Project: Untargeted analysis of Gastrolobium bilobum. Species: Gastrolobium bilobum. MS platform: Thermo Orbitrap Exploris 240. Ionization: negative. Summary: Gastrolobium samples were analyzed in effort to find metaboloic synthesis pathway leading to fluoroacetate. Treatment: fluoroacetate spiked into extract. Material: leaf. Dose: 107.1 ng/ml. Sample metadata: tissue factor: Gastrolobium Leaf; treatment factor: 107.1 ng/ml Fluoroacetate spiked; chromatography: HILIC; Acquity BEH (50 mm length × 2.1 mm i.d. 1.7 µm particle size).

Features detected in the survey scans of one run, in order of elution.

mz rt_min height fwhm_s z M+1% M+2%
240.1606 0.25 1.3e5 1 - - -
470.0742 0.25 1.1e5 1 - - -
353.1604 0.25 9.3e4 1 - - -
179.0714 0.25 9.0e4 1 - - -
191.0561 0.25 8.8e4 1 - - -
365.1949 0.25 7.5e4 1 - - -
428.1902 0.25 7.4e4 1 - - -
184.9842 0.25 5.4e4 5 - - -
201.8020 0.25 5.2e4 2 - - -
256.1126 0.26 5.1e5 1 - - -
293.1395 0.26 4.0e5 1 - - -
283.1103 0.26 2.2e5 1 - - -
426.1352 0.26 1.1e5 1 - - -
196.9762 0.26 1.1e5 1 - - -
367.1761 0.26 9.3e4 1 - - -
226.1449 0.26 9.2e4 1 - - -
289.1657 0.26 7.7e4 1 - - -
169.0505 0.26 5.7e4 1 - - -
238.0723 0.26 5.7e4 1 - - -
431.2282 0.26 5.1e4 1 - - -
392.1925 0.26 4.5e4 1 - - -
189.0769 0.26 3.9e5 1 - - -
301.1656 0.26 2.2e5 1 - - -
361.2232 0.26 1.9e5 1 1 37 -
177.0404 0.26 1.8e5 1 - - -
285.1344 0.26 1.2e5 1 - - -
271.0824 0.26 9.8e4 1 - - -
364.1614 0.26 9.0e4 1 - - -
287.0225 0.26 4.7e5 1 - - -
315.1815 0.26 3.2e5 1 - - -
225.1132 0.26 2.6e5 1 - - -
275.1502 0.26 2.4e5 1 - - -
279.1600 0.26 2.2e5 1 - - -
308.0918 0.26 2.0e5 1 - - -
270.0200 0.26 2.0e5 1 - - -
371.1712 0.26 1.8e5 1 - - -
315.2180 0.26 1.4e5 1 - - -
273.1344 0.26 1.3e5 1 - - -
334.0778 0.26 1.3e5 1 - - -
328.0256 0.26 1.2e5 1 - - -
357.1920 0.26 1.1e5 1 - - -
305.2155 0.26 1.1e5 1 - - -
283.1550 0.26 9.6e4 1 - - -
257.1031 0.26 9.4e4 1 - - -
271.0591 0.26 8.8e4 1 - - -
320.1351 0.26 7.2e4 1 - - -
199.0612 0.26 7.1e4 2 - - -
392.2291 0.26 7.1e4 2 - - -
385.1870 0.26 5.3e4 1 - - -
325.1295 0.26 5.9e5 1 - - -
397.1845 0.26 5.2e5 1 - - -
429.1217 0.26 4.1e5 1 - - -
179.0350 0.26 4.0e5 1 - - -
257.1396 0.26 3.5e5 1 - - -
272.0753 0.26 3.5e5 1 - - -
243.1238 0.26 2.7e5 1 - - -
276.9936 0.26 2.5e5 1 - - -
301.2020 0.26 2.1e5 1 - - -
143.1078 0.26 2.1e5 1 - - -
200.1292 0.26 2.0e5 1 - - -
304.0128 0.26 2.0e5 1 - - -
277.1844 0.26 2.0e5 1 - - -
241.1447 0.26 1.9e5 1 - - -
125.0972 0.26 1.9e5 1 - - -
339.1452 0.26 1.8e5 1 - - -
291.1998 0.26 1.7e5 1 - - -
413.1578 0.26 1.7e5 1 - - -
239.1289 0.26 1.4e5 1 - - -
351.0874 0.26 1.4e5 1 - - -
223.0742 0.26 1.4e5 1 - - -
143.0350 0.26 1.1e5 1 - - -
229.0717 0.26 9.0e4 1 - - -
306.1193 0.26 8.5e4 0 - - -
271.1189 0.26 8.3e4 1 - - -
299.1135 0.26 7.7e4 1 - - -
231.1602 0.26 6.7e4 1 - - -
281.1397 0.26 4.5e4 1 - - -
349.0599 0.27 5.2e5 1 - - -
438.1771 0.27 4.6e5 1 1 32 -
213.1134 0.27 2.6e5 1 - - -
358.0785 0.27 1.8e5 1 - - -
165.0191 0.27 1.8e5 1 - - -
229.1082 0.27 1.7e5 1 - - -
237.9939 0.27 1.7e5 1 - - -
297.0981 0.27 1.4e5 1 - - -
99.0088 0.27 1.3e5 1 - - -
383.1704 0.27 1.2e5 1 - - -
321.1666 0.27 1.2e5 1 - - -
117.0193 0.27 1.2e5 1 - - -
129.0194 0.27 1.1e5 1 - - -
411.1585 0.27 1.0e5 0 - - -
241.0714 0.27 9.1e4 1 - - -
68.0142 0.27 7.1e4 4 - - -
327.1451 0.27 6.9e4 1 - - -
72.9931 0.27 6.8e4 1 - - -
413.2182 0.27 5.7e4 1 - - -
111.0088 0.27 4.8e4 2 - - -
231.0873 0.27 4.7e4 1 - - -
251.9795 0.27 5.7e5 1 - - -
314.0131 0.27 5.3e5 1 - - -
196.0615 0.27 4.9e5 1 - - -
211.1339 0.27 4.9e5 1 - - -
443.2331 0.27 3.9e5 0 - - -
137.0244 0.27 3.8e5 1 - - -
169.0143 0.27 3.6e5 1 - - -
291.1053 0.27 2.6e5 1 - - -
360.0937 0.27 2.5e5 1 - - -
199.0975 0.27 2.3e5 1 - - -
197.0819 0.27 2.2e5 1 - - -
115.0764 0.27 2.0e5 1 - - -
259.1552 0.27 1.4e5 1 - - -
283.0823 0.27 1.3e5 1 - - -
293.1021 0.27 1.2e5 1 - - -
115.0037 0.27 1.1e5 1 - - -
285.0981 0.27 6.3e4 1 - - -
264.0724 0.27 5.4e4 1 - - -
369.1212 0.27 4.0e5 1 - - -
338.1570 0.27 3.8e5 1 - - -
323.1157 0.27 1.3e5 1 - - -
415.1995 0.27 7.9e4 1 - - -
382.1292 0.27 5.4e5 1 - - -
294.0469 0.27 3.5e5 1 - - -
207.0510 0.27 9.2e4 0 - - -
281.0374 0.27 5.3e4 1 - - -
219.0146 0.28 3.8e5 1 - - -
239.9036 0.28 2.4e5 1 - - -
205.0354 0.28 1.8e5 1 - - -
366.8573 0.28 8.1e4 2 - - -
161.0455 0.28 4.7e4 2 - - -
212.8847 0.28 4.3e5 1 - - -
279.0107 0.28 4.3e5 1 - - -
245.8949 0.28 2.4e5 1 - - -
243.0091 0.28 2.3e5 1 - - -
278.0681 0.28 2.3e5 2 - - -
277.1230 0.28 2.3e5 1 - - -
168.8870 0.28 2.2e5 1 - - -
369.0251 0.28 2.0e5 1 - - -
195.9060 0.28 1.7e5 1 - - -
142.9986 0.28 1.4e5 1 - - -
143.8651 0.28 1.3e5 2 - - -
188.9331 0.28 1.2e5 4 - - -
280.1260 0.28 1.2e5 1 - - -
159.8868 0.28 1.1e5 1 - - -
213.9166 0.28 9.4e4 1 - - -
336.8589 0.28 9.2e4 2 - - -
240.0361 0.28 9.0e4 1 - - -
170.8841 0.28 8.1e4 1 - - -
242.8992 0.28 8.0e4 1 - - -
210.8673 0.28 7.1e4 2 - - -
373.0010 0.28 6.9e4 1 - - -
152.0354 0.28 6.7e4 0 - - -
178.8151 0.28 5.8e4 1 - - -
345.9821 0.28 5.6e4 1 - - -
161.8757 0.28 5.0e4 1 - - -
247.8924 0.28 4.5e4 1 - - -
243.8991 0.28 5.5e5 1 - - -
136.8630 0.28 3.2e5 1 - - -
432.1877 0.28 1.6e5 1 1 22 -
240.9021 0.28 1.6e5 2 - - -
157.8720 0.28 1.2e5 1 - - -
102.9488 0.28 1.0e5 9 - - -
188.8947 0.28 1.0e5 1 - - -
386.8413 0.28 1.0e5 2 - - -
199.0070 0.28 8.2e4 1 - - -
435.1879 0.28 8.1e4 1 - - -
161.8846 0.28 6.6e4 1 - - -
356.0107 0.28 6.3e4 1 - - -
138.8602 0.28 5.7e4 1 - - -
387.1882 0.28 5.3e4 1 - - -
145.9417 0.28 4.5e4 2 - - -
185.8656 0.28 3.6e5 1 - - -
224.9088 0.28 2.9e5 1 - - -
155.8742 0.28 1.6e5 1 - - -
339.0206 0.28 1.5e5 1 - - -
189.9315 0.28 1.1e5 4 - - -
207.0774 0.28 8.3e4 1 - - -
159.8787 0.28 7.7e4 1 - - -
291.0469 0.28 6.8e4 1 - - -
277.0518 0.28 5.5e4 1 - - -
326.0730 0.29 5.1e5 1 1 13 -
141.8681 0.29 2.3e5 2 - - -
170.8709 0.29 7.9e4 4 - - -
265.8773 0.29 6.9e4 1 - - -
292.8963 0.29 5.5e4 2 - - -
194.9243 0.29 4.8e4 2 - - -
164.8361 0.29 3.0e5 2 - - -
197.8898 0.29 2.2e5 2 - - -
377.0702 0.29 1.6e5 1 - - -
339.8382 0.29 1.3e5 2 - - -
213.8834 0.29 1.2e5 2 - - -
299.0538 0.29 7.5e4 1 - - -
256.0862 0.29 6.7e4 2 - - -
122.8944 0.29 6.0e4 1 - - -
233.0780 0.29 5.6e4 1 - - -
169.9289 0.29 5.0e4 1 - - -
146.9386 0.29 5.9e5 1 - - -
93.0079 0.29 4.6e5 9 - - -
261.0779 0.29 1.6e5 1 - - -
84.9512 0.29 1.4e5 1 - - -
329.1244 0.29 5.9e4 2 - - -
